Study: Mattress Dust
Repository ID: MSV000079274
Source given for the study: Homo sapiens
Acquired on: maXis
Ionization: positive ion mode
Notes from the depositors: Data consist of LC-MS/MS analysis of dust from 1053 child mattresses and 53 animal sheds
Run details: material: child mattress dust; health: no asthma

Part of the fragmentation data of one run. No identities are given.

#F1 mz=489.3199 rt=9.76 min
133.0856|18 144.0768|9 166.0883|5 177.1086|10 221.1357|4 333.1852|7 377.2136|10 385.2472|4 429.2801|4 479.2568|6
481.2631|8 486.3188|6 487.3455|4 489.3187|100

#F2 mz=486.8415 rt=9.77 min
133.0844|90 144.0758|100 166.0882|58 177.1103|98 188.0975|27 199.0931|27 289.1597|44 333.1855|28 334.1972|51 377.2107|87
419.2119|38 427.3007|25 481.2650|59

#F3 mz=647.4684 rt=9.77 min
647.4672|100

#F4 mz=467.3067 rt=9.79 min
133.0853|9 144.0756|8 177.1104|6 188.1009|6 289.1637|8 333.1866|9 377.2093|8 467.3064|100

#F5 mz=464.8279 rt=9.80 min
144.0773|84 166.0880|93 177.1133|85 199.0915|54 333.1869|100 399.2754|59

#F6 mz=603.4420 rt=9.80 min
603.4421|100

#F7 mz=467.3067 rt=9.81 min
133.0854|14 144.0739|8 467.3072|100

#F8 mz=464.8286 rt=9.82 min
133.0863|44 144.0759|64 166.0887|57 177.1115|100 333.1884|74 377.2154|47 437.2338|61

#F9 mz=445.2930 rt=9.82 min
443.3267|18 445.2921|100

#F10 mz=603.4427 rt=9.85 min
603.4427|100

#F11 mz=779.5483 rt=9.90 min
779.5473|100

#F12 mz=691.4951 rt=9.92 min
133.0860|3 691.4944|100

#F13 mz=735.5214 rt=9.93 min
133.0839|1 735.5203|100

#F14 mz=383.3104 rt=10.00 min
324.3289|6 338.3733|11 350.3734|5 368.3839|26 383.3112|100

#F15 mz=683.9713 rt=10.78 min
133.0852|94 144.0744|100 146.0874|31 175.0948|35 177.1097|86 188.1013|41 333.1873|32 377.2114|37 421.2398|48

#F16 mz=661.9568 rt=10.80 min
133.0860|100 144.0753|60 166.0874|50 177.1104|60 188.1014|33 199.0882|22 210.1154|26 221.1338|33 232.1269|30 377.2107|41
657.3555|24 659.4656|59

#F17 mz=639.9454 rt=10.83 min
133.0849|100 134.0918|47 144.0775|89 166.0883|58 177.1091|91 188.1000|65 221.1324|29 333.1822|43 377.2098|41 421.2340|36
422.2401|48 485.3390|34

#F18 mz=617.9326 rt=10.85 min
111.1181|11 133.0849|31 144.0767|27 166.0871|31 177.1104|42 188.1002|31 221.1335|19 290.1568|17 333.1848|24 347.1684|13
377.2095|17 463.2404|14 615.4418|100

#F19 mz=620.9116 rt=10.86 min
133.0848|6 166.0873|7 177.1102|5 333.1800|4 349.1796|6 377.2147|6 421.2394|8 613.3472|5 618.3855|5 620.9114|100

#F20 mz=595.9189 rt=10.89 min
133.0848|81 144.0753|74 155.0966|28 166.0862|47 177.1117|100 188.1017|28 221.1363|53 336.2517|29 377.2130|62 421.2374|26

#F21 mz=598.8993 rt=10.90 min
133.0870|7 144.0755|9 165.0522|6 166.0900|6 177.1093|11 377.2128|7 421.2386|7 441.3137|6 471.3322|6 543.4042|6
598.8978|100

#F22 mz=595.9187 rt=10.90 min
131.0705|36 133.0873|87 144.0762|73 166.0902|33 177.1102|100 333.1870|42 375.2024|33 415.2646|39

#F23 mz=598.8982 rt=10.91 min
133.0860|10 144.0750|10 177.1096|15 421.2415|9 469.3461|9 598.8980|100

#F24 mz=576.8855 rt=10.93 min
133.0885|9 377.2058|11 576.8847|100

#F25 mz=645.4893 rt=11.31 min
645.4905|100
